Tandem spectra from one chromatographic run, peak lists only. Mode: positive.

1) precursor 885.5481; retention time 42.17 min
mz: 184.073 185.075 283.019 284.022 285.023 339.289 601.523 602.519 603.522 625.515
RelativeIntensity: 36 4 100 33 24 4 4 6 16 13

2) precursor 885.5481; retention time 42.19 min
mz: 282.999 284.082 285.068 603.643 623.655 624.609 625.586 643.834 723.781 867.701
RelativeIntensity: 54 17 10 29 14 26 100 10 7 6

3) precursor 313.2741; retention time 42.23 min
mz: 67.066 83.044 97.116 111.112 165.062 201.242 221.207 239.295 295.261 313.270
RelativeIntensity: 3 3 2 3 3 5 24 19 12 100

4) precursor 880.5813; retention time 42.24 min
mz: 269.000 286.855 555.433 635.520 723.510 793.515 809.386 821.666 837.053 863.058
RelativeIntensity: 33 32 28 34 45 40 99 46 100 53

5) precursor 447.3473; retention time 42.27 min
mz: 85.062 99.067 141.047 148.955 289.048 307.121
RelativeIntensity: 9 9 58 3 100 26

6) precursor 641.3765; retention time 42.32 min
mz: 195.029 364.852 366.148 479.431 517.576 560.482 581.563 599.114 623.375 624.436
RelativeIntensity: 29 25 29 36 100 36 36 29 70 55

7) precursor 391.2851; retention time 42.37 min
mz: 148.981 166.931 173.192 195.135 261.200 279.056 294.300 345.290 364.278 373.428
RelativeIntensity: 77 22 21 22 27 100 15 15 21 34

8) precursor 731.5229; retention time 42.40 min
mz: 155.010 184.073 185.077 186.077 327.147 339.289 537.775 609.880 619.254 654.078
RelativeIntensity: 7 100 19 11 2 17 2 2 7 2

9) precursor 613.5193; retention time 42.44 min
mz: 191.126 203.164 257.199 269.254 283.227 313.302 325.281 327.244 339.258 343.280
RelativeIntensity: 2 2 10 7 5 17 15 100 82 2

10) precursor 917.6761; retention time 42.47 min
mz: 286.976 469.336 470.338 471.340 611.213 657.547 675.527 756.067 881.507 899.565
RelativeIntensity: 4 54 100 47 2 3 1 1 1 5

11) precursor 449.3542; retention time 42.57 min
mz: 85.086 99.131 141.006 142.061 143.183 289.228 290.141 291.142 308.153 309.243
RelativeIntensity: 17 15 68 61 15 42 100 91 15 26

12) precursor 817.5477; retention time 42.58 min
mz: 197.110 283.039 479.225 535.694 536.390 557.415 564.311 634.494 683.032 799.366
RelativeIntensity: 14 24 18 100 25 19 14 16 16 19

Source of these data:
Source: Homo sapiens
Acquired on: LTQ Orbitrap Velos
Study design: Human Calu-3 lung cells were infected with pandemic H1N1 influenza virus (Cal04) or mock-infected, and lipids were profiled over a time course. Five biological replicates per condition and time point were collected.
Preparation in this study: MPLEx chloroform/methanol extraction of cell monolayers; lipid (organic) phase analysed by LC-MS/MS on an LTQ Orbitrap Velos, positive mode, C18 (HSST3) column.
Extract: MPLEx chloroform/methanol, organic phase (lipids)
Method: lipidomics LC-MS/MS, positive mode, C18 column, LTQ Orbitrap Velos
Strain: Calu-3
Material: cultured lung cells, lipid extract
Time: 24 h
Treatment: mock infection
Project: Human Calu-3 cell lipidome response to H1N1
